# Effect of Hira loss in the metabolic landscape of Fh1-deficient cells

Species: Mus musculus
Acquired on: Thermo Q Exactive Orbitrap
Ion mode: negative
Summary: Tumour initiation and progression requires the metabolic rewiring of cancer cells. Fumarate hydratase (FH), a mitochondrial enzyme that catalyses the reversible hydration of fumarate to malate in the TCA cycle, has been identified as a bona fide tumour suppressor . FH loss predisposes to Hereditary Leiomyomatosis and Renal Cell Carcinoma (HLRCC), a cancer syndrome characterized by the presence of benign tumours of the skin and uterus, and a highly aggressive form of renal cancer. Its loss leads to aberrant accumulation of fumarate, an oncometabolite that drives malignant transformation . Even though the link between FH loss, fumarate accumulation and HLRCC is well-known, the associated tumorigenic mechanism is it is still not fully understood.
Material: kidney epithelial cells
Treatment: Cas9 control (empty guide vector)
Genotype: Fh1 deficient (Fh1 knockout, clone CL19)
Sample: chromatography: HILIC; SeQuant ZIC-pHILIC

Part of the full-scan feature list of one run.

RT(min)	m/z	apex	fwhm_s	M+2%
7.21	258.922	5.7e5	27	-
7.21	234.931	3.8e5	28	-
7.21	276.932	3.6e5	28	-
7.21	304.017	3.2e5	49	-
7.21	197.958	2.6e5	28	-
7.21	346.892	1.5e5	34	-
7.21	199.954	1.3e5	27	-
7.21	406.903	1.1e5	30	-
7.21	440.873	1.1e5	13	-
7.21	248.060	1.0e5	44	-
7.21	233.935	8.8e4	27	-
7.21	200.952	8.8e4	29	-
7.21	282.252	7.3e4	30	-
7.21	246.068	6.7e4	12	-
7.23	94.925	9.4e5	13	-
7.23	252.942	7.7e5	29	-
7.23	254.939	3.1e5	30	-
7.23	251.946	2.2e5	30	-
7.23	289.070	1.5e5	20	-
7.23	128.892	1.2e5	26	-
7.25	75.009	5.7e5	16	-
7.25	193.014	1.9e5	15	-
7.27	105.019	6.5e5	7	-
7.29	114.031	1.7e5	13	-
7.31	130.889	1.1e5	33	-
7.33	106.041	1.1e5	21	-
7.33	246.045	7.4e4	24	-
7.37	259.921	9.4e4	26	-
7.37	83.025	8.5e4	44	-
7.40	98.964	9.0e4	13	-
7.40	348.889	8.1e4	13	-
7.42	85.004	1.1e5	48	-
7.44	129.027	9.4e4	10	-
7.46	129.039	3.9e5	12	-
7.46	97.973	3.0e5	36	-
7.46	172.098	7.9e4	34	-
7.48	146.046	5.6e5	10	-
7.48	140.976	3.9e5	13	-
7.48	197.973	1.7e5	14	-
7.48	89.970	1.4e5	13	-
